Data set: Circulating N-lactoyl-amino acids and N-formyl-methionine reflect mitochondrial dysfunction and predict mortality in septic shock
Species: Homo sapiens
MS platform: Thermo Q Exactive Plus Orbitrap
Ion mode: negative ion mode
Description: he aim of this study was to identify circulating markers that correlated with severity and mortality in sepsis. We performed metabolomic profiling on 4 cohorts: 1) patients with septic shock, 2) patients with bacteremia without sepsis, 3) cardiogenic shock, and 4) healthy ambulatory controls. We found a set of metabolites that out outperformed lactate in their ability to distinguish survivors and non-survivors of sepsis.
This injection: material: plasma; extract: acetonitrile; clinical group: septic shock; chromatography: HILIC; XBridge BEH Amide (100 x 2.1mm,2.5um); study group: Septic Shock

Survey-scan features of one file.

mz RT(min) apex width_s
624.389 1.74 2.0e5 6
540.331 1.74 1.9e5 6
319.050 1.74 1.3e5 13
440.193 1.74 1.2e5 9
328.664 1.74 1.1e5 7
255.631 1.76 8.1e5 6
552.331 1.76 3.7e5 6
478.295 1.76 3.1e5 6
129.106 1.76 1.6e5 13
213.973 1.76 9.9e4 22
535.316 1.76 7.9e4 5
512.269 1.76 6.6e4 5
377.093 1.76 6.3e4 8
164.018 1.78 4.0e5 18
146.966 1.78 3.5e5 6
211.976 1.78 2.6e5 23
191.056 1.78 2.4e5 11
426.214 1.78 1.7e5 11
129.073 1.78 1.0e5 13
142.999 1.78 6.9e4 14
152.035 1.80 1.1e5 18
225.008 1.80 8.6e4 11
179.058 1.82 1.6e6 13
366.066 1.82 5.9e5 11
476.279 1.82 5.3e5 7
759.566 1.82 2.7e5 8
156.991 1.82 2.7e5 73
452.279 1.82 2.5e5 6
885.551 1.82 2.2e5 6
95.025 1.82 2.1e5 80
205.036 1.82 1.8e5 13
387.082 1.82 9.7e4 6
200.057 1.82 9.2e4 8
298.987 1.82 7.8e4 20
349.060 1.82 7.7e4 11
223.065 1.82 7.5e4 8
733.550 1.82 6.4e4 5
228.034 1.84 1.5e6 9
93.035 1.84 9.7e5 14
117.030 1.84 8.2e5 9
154.984 1.84 4.3e5 8
169.018 1.84 4.0e5 9
282.992 1.84 3.6e5 12
394.057 1.84 3.0e5 9
282.044 1.84 3.0e5 14
361.065 1.84 2.9e5 8
489.095 1.84 2.8e5 7
463.080 1.84 2.6e5 6
202.049 1.84 2.3e5 9
201.010 1.84 2.2e5 8
153.019 1.84 2.0e5 9
493.085 1.84 1.8e5 6
498.290 1.84 1.7e5 8
138.020 1.84 1.7e5 16
246.025 1.84 1.3e5 7
364.076 1.84 1.1e5 7
307.104 1.84 1.1e5 7
202.027 1.84 1.1e5 8
198.089 1.84 9.7e4 9
427.271 1.84 9.6e4 16
242.049 1.84 9.0e4 12
220.988 1.84 8.6e4 9
519.100 1.84 8.5e4 5
415.022 1.84 8.4e4 8
247.036 1.84 8.2e4 6
461.124 1.84 8.1e4 8
173.046 1.84 7.6e4 22
277.039 1.84 7.6e4 12
219.008 1.84 7.2e4 6
185.082 1.84 7.2e4 21
284.012 1.84 6.5e4 7
124.008 1.84 6.4e4 5
243.992 1.86 1.4e6 12
268.998 1.86 7.6e5 8
281.977 1.86 4.6e5 15
283.975 1.86 4.2e5 15
331.061 1.86 3.6e5 11
733.197 1.86 2.8e5 9
282.015 1.86 2.3e5 9
133.051 1.86 2.2e5 9
548.102 1.86 1.8e5 6
177.023 1.86 1.8e5 12
171.103 1.86 1.5e5 35
117.071 1.86 1.5e5 8
194.028 1.86 1.4e5 19
213.044 1.86 1.2e5 9
203.129 1.86 9.1e4 20
162.020 1.86 8.8e4 12
141.019 1.86 8.1e4 28
167.066 1.86 7.7e4 58
130.087 1.86 7.4e4 13
140.035 1.86 6.8e4 15
861.550 1.86 6.6e4 5
237.062 1.86 6.4e4 8
196.062 1.86 6.3e4 6
211.084 1.88 1.3e6 12
164.986 1.88 3.3e5 12
268.030 1.88 2.2e5 26
220.976 1.88 1.9e5 12
216.088 1.88 1.2e5 15
265.065 1.88 9.8e4 13
298.076 1.88 9.1e4 22
763.202 1.88 8.3e4 8
199.018 1.88 7.7e4 11
208.065 1.90 8.4e5 16
113.097 1.90 6.2e5 16
130.066 1.90 3.8e5 14
168.981 1.90 3.7e5 12
383.007 1.90 1.4e5 6
253.965 1.90 1.3e5 21
115.036 1.90 1.2e5 7
170.119 1.90 1.1e5 13
341.034 1.90 1.0e5 18
185.001 1.90 9.4e4 15
195.078 1.90 8.5e4 15
289.003 1.90 8.4e4 9
248.050 1.90 6.6e4 8
181.995 1.90 6.5e4 11
516.088 1.92 5.8e5 7
682.150 1.92 3.5e5 7
528.086 1.92 1.3e5 6
631.114 1.92 1.2e5 5
552.133 1.92 1.1e5 15
197.043 1.92 9.8e4 14
162.041 1.92 9.5e4 12
163.034 1.92 7.7e4 11
209.082 1.92 7.0e4 28
188.072 1.94 1.5e6 16
374.082 1.94 1.3e6 23
223.055 1.94 8.4e5 13
546.091 1.94 3.9e5 8
398.971 1.94 2.8e5 12
455.055 1.94 2.5e5 7
523.045 1.94 2.1e5 7
508.118 1.94 1.8e5 7
414.073 1.94 1.7e5 8
152.072 1.94 1.6e5 12
362.042 1.94 1.3e5 7
612.144 1.94 1.0e5 23
417.083 1.94 1.0e5 7
206.043 1.94 9.8e4 15
233.029 1.94 8.3e4 5
209.046 1.94 7.7e4 23
293.088 1.94 7.3e4 9
782.121 1.94 6.8e4 20
600.139 1.94 6.5e4 12
283.076 1.96 7.2e5 13
816.209 1.96 4.3e5 18
161.046 1.96 3.0e5 14
221.039 1.96 2.8e5 19
227.129 1.96 2.6e5 18
170.082 1.96 1.1e5 16
230.104 1.96 9.2e4 16
632.204 1.96 9.0e4 14
598.160 1.96 8.7e4 23
279.031 1.96 8.5e4 22
167.980 1.96 7.5e4 9
437.045 1.96 6.8e4 6
249.113 1.96 6.6e4 14
406.045 1.98 2.7e5 8
127.076 1.98 2.6e5 19
91.030 1.98 2.0e5 30
251.967 1.98 1.3e5 20
219.023 1.98 1.3e5 19
299.023 1.98 1.1e5 19
146.082 1.98 7.9e4 9
87.045 2.00 5.9e5 19
248.971 2.00 4.6e5 20
153.473 2.00 1.2e5 21
380.038 2.00 1.1e5 18
413.004 2.00 1.0e5 5
74.763 2.00 9.1e4 19
190.033 2.00 8.0e4 21
228.993 2.00 6.8e4 15
239.050 2.00 6.6e4 11
143.035 2.00 6.4e4 11
214.055 2.02 1.1e6 12
207.089 2.02 7.5e5 19
572.108 2.02 4.8e5 11
136.991 2.02 3.0e5 9
221.067 2.02 2.6e5 12
398.077 2.02 2.5e5 11
256.053 2.02 1.5e5 19
345.014 2.02 1.5e5 8
115.045 2.02 1.4e5 7
176.072 2.02 1.3e5 16
115.037 2.02 1.3e5 8
90.986 2.02 1.2e5 18
277.093 2.02 9.8e4 9
188.994 2.02 8.7e4 15
327.003 2.02 8.2e4 8
215.038 2.02 7.6e4 15
160.040 2.02 7.4e4 12
604.362 2.02 6.6e4 11
601.172 2.02 6.5e4 15
138.056 2.04 1.4e6 20
127.040 2.04 1.1e6 5
288.930 2.04 3.4e5 24
99.009 2.04 1.8e5 11
200.129 2.04 1.6e5 25
185.046 2.04 1.3e5 11
220.098 2.04 1.3e5 21
381.049 2.04 1.2e5 19
239.093 2.04 1.1e5 19
163.051 2.04 8.1e4 13
169.098 2.04 8.0e4 21
175.051 2.04 7.4e4 25
115.081 2.04 7.0e4 8
72.993 2.06 1.7e6 4
179.035 2.06 4.4e5 20
152.044 2.06 1.2e5 20
213.008 2.06 7.8e4 13
298.870 2.06 7.3e4 6
120.997 2.06 7.3e4 18
178.015 2.06 7.0e4 7
166.059 2.08 6.0e5 19
381.020 2.08 2.7e5 16
885.550 2.08 1.8e5 8
167.071 2.08 9.6e4 13
329.013 2.08 8.3e4 15
242.176 2.08 8.1e4 19
439.054 2.08 7.7e4 14
585.331 2.08 6.7e4 23
71.014 2.10 1.4e6 9
147.045 2.10 2.6e5 19
375.086 2.10 2.3e5 25
188.997 2.10 1.3e5 15
299.069 2.10 1.1e5 19
199.023 2.10 1.1e5 21
511.039 2.10 1.0e5 14
186.056 2.10 9.8e4 18
151.040 2.12 1.4e6 20
214.018 2.12 5.8e5 18
706.168 2.12 4.6e5 14
391.286 2.12 1.3e5 22
186.077 2.12 1.0e5 23
210.986 2.12 9.4e4 19
169.014 2.12 9.2e4 20
400.997 2.12 6.6e4 15
376.078 2.12 6.2e4 20
400.057 2.13 1.1e6 12
380.019 2.13 1.1e6 16
159.103 2.13 9.4e5 31
380.970 2.13 3.0e5 14
602.347 2.13 2.5e5 28
178.844 2.13 2.2e5 14
447.206 2.13 1.7e5 21
516.116 2.13 1.6e5 20
317.099 2.13 1.4e5 12
596.083 2.13 1.3e5 11
119.050 2.13 1.3e5 20
142.087 2.13 9.9e4 16
198.041 2.13 9.8e4 16
582.196 2.13 7.4e4 25
355.050 2.13 7.3e4 21
861.549 2.13 7.1e4 8
257.078 2.13 7.1e4 11
441.250 2.13 6.5e4 13
127.040 2.15 1.4e6 13
268.930 2.15 1.2e6 13
115.004 2.15 7.1e5 12
290.016 2.15 5.8e5 13
378.973 2.15 3.1e5 13
135.030 2.15 2.4e5 19
180.842 2.15 2.3e5 13
516.188 2.15 2.1e5 12
140.919 2.15 1.9e5 14
485.068 2.15 1.7e5 26
125.036 2.15 1.6e5 20
617.167 2.15 1.3e5 12
202.072 2.15 1.2e5 19
120.045 2.15 1.1e5 19
371.171 2.15 1.1e5 35
598.080 2.15 1.1e5 11
209.068 2.15 8.7e4 25
331.013 2.15 7.7e4 20
332.098 2.15 7.7e4 21
289.039 2.15 7.6e4 18
136.077 2.17 1.4e6 12
71.014 2.17 1.3e6 8
121.030 2.19 1.5e6 12
147.066 2.19 5.5e5 15
198.114 2.19 4.1e5 25
225.113 2.19 2.4e5 14
142.917 2.19 1.9e5 14
207.051 2.19 1.4e5 27
199.134 2.19 7.2e4 17
210.008 2.21 3.1e5 14
99.009 2.21 2.7e5 11
140.986 2.21 1.7e5 14
113.061 2.21 1.3e5 19
510.253 2.21 1.2e5 21
109.041 2.21 1.2e5 62
163.013 2.21 8.5e4 15
373.096 2.21 7.4e4 24
318.110 2.21 7.3e4 20
123.045 2.21 7.1e4 9
205.036 2.21 6.9e4 27
230.977 2.21 6.8e4 7
118.981 2.21 6.4e4 14
255.621 2.21 6.4e4 12
194.049 2.23 7.3e5 15
384.061 2.23 2.9e5 12
524.279 2.23 2.2e5 24
343.086 2.23 1.5e5 20
132.067 2.23 1.3e5 11
91.056 2.23 9.6e4 14
578.347 2.25 9.0e5 25
582.378 2.25 5.9e5 26
111.020 2.25 2.9e5 12
223.134 2.25 2.3e5 20
369.156 2.25 1.9e5 29
538.335 2.25 1.9e5 24
561.331 2.25 1.8e5 24
197.057 2.25 1.4e5 11
563.347 2.25 1.4e5 24
194.057 2.25 1.2e5 12
684.337 2.25 1.1e5 20
449.255 2.25 9.1e4 14
154.087 2.25 6.4e4 9
580.363 2.27 7.2e5 26
255.125 2.27 4.8e5 31
266.049 2.27 2.1e5 15
176.002 2.27 2.0e5 15
115.015 2.27 1.5e5 11
331.192 2.27 1.3e5 29
179.071 2.27 1.1e5 21
172.025 2.27 8.6e4 24
313.141 2.27 8.2e4 11
365.125 2.27 7.1e4 26
553.335 2.27 6.3e4 23
461.219 2.29 6.7e5 28
113.036 2.29 2.3e5 11
480.310 2.29 2.2e5 23
197.082 2.29 2.1e5 20
167.083 2.29 1.5e5 15
106.044 2.29 1.3e5 14
672.080 2.29 9.2e4 20
105.038 2.29 8.0e4 17
311.223 2.29 7.5e4 24
154.015 2.29 6.5e4 21
194.997 2.31 1.2e6 15
537.331 2.31 6.2e5 25
261.008 2.31 4.7e5 20
367.140 2.31 2.9e5 24
579.350 2.31 2.7e5 26
135.045 2.31 1.3e5 17
540.331 2.31 9.6e4 21
285.062 2.31 7.9e4 18
609.108 2.31 7.6e4 6
242.115 2.31 7.2e4 10
218.046 2.33 2.8e5 20
499.067 2.33 2.3e5 12
556.353 2.33 2.1e5 24
345.156 2.33 2.0e5 30
556.326 2.33 2.0e5 17
439.234 2.33 1.6e5 13
139.051 2.33 1.5e5 11
467.156 2.33 1.1e5 29
143.046 2.33 1.1e5 11
149.047 2.33 9.2e4 10
233.067 2.33 9.2e4 14
166.099 2.33 7.4e4 10
199.109 2.35 1.2e6 12
239.079 2.35 7.2e5 12
125.047 2.35 1.4e5 12
170.979 2.35 1.0e5 16
188.002 2.35 9.6e4 23
259.130 2.37 3.6e5 12
275.056 2.37 2.3e5 11
552.331 2.37 1.9e5 26
497.121 2.37 1.5e5 7
165.019 2.37 1.3e5 19
235.086 2.37 1.3e5 11
181.021 2.37 1.0e5 12
267.109 2.37 8.2e4 22
245.114 2.37 7.2e4 10
180.013 2.39 1.5e6 14
130.066 2.39 1.3e6 17
309.055 2.39 1.3e6 14
427.198 2.39 4.4e5 30
500.279 2.39 3.4e5 23
218.082 2.39 1.3e5 23
184.073 2.39 1.1e5 10
181.054 2.39 1.1e5 8
229.062 2.39 9.6e4 24
164.989 2.39 8.2e4 14
289.106 2.39 8.1e4 16
298.080 2.39 7.5e4 7
277.052 2.39 7.3e4 8
116.051 2.39 6.8e4 19
183.078 2.39 6.8e4 6
311.071 2.41 3.3e5 23
387.080 2.41 2.9e5 11
265.065 2.41 2.6e5 14
241.108 2.41 2.4e5 23
507.131 2.41 1.5e5 8
378.051 2.41 1.0e5 17
227.050 2.41 9.7e4 18
127.001 2.41 8.1e4 20
